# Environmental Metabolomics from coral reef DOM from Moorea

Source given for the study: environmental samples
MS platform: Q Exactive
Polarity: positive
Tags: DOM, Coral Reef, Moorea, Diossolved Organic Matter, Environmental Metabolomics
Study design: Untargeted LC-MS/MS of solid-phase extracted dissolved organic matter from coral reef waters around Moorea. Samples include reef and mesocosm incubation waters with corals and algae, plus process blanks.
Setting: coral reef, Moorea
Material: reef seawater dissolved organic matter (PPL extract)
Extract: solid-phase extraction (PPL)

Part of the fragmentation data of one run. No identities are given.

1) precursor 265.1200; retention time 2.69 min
188.0944 9
191.1043 7
203.1181 41
219.1142 8
221.0443 7
229.0984 9
247.0239 10
247.1081 100
247.1428 6
265.1187 60

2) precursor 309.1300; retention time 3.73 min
147.0919 4
150.0777 100
277.1182 7
291.0524 7
291.1345 11

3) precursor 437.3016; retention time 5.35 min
81.0700 40
107.0855 50
109.0649 39
145.1011 38
168.0657 100
241.1919 60
314.2463 42
373.1703 47
419.1747 53
419.2910 62

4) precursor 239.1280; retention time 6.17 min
123.0441 73
137.0962 46
151.0391 100
161.0963 75
179.1067 100
183.0654 65
189.0912 41
207.1017 85
221.1172 57
239.1263 73

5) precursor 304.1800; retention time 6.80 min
159.0806 8
177.0912 33
187.0754 9
195.1016 7
205.0862 18
209.1175 21
223.0967 15
237.1124 100
255.1229 15
269.1388 10

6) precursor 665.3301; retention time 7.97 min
343.1523 100
344.1555 16
345.1638 21

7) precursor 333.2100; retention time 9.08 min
95.0856 84
105.0700 85
109.1013 99
119.0857 77
131.0856 72
143.0857 73
145.1013 97
157.1014 83
315.1954 100
333.2059 100

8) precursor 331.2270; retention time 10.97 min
109.1013 43
131.0856 32
159.1169 24
197.1326 40
243.1383 45
253.1952 34
271.2057 31
281.1898 39
299.2004 100
331.2248 53

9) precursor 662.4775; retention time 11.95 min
109.1016 3
133.1015 2
255.2322 3
283.2618 13
574.4614 5
602.4547 55
662.4793 100

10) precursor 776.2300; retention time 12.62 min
91.0575 57
167.0557 25
223.0641 30
225.0433 30
285.0098 71
299.0617 87
355.0706 100
359.0291 58
371.1018 27
429.0893 24

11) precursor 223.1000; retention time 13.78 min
121.1014 4
149.0236 100
149.0965 5
163.0758 5
163.1122 11
167.0706 4
177.0549 23
205.1225 5

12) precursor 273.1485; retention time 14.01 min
129.0184 43
143.0858 34
145.1012 98
157.1015 61
199.1485 63
213.1283 34
227.1442 42
241.1587 36
255.1398 50
273.1469 100

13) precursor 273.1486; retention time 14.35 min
129.0187 40
143.0857 31
145.1013 100
157.1012 41
171.1175 35
199.1486 51
213.1282 33
241.1591 39
255.1392 36
273.1468 82

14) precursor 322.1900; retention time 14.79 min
129.0183 100
185.0811 79
203.0913 14
244.1419 7
254.1261 8
259.1550 7
272.1361 11

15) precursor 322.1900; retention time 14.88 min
129.0184 100
157.0139 10
185.0811 87
203.0909 12
226.1322 7
230.1261 6
244.1409 9
254.1257 7
259.1543 7
272.1365 8

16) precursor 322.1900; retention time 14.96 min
129.0184 100
157.0143 7
185.0811 78
203.0920 11
226.1316 8
244.1426 8
254.1265 7
259.1551 6
272.1381 9
304.1621 6
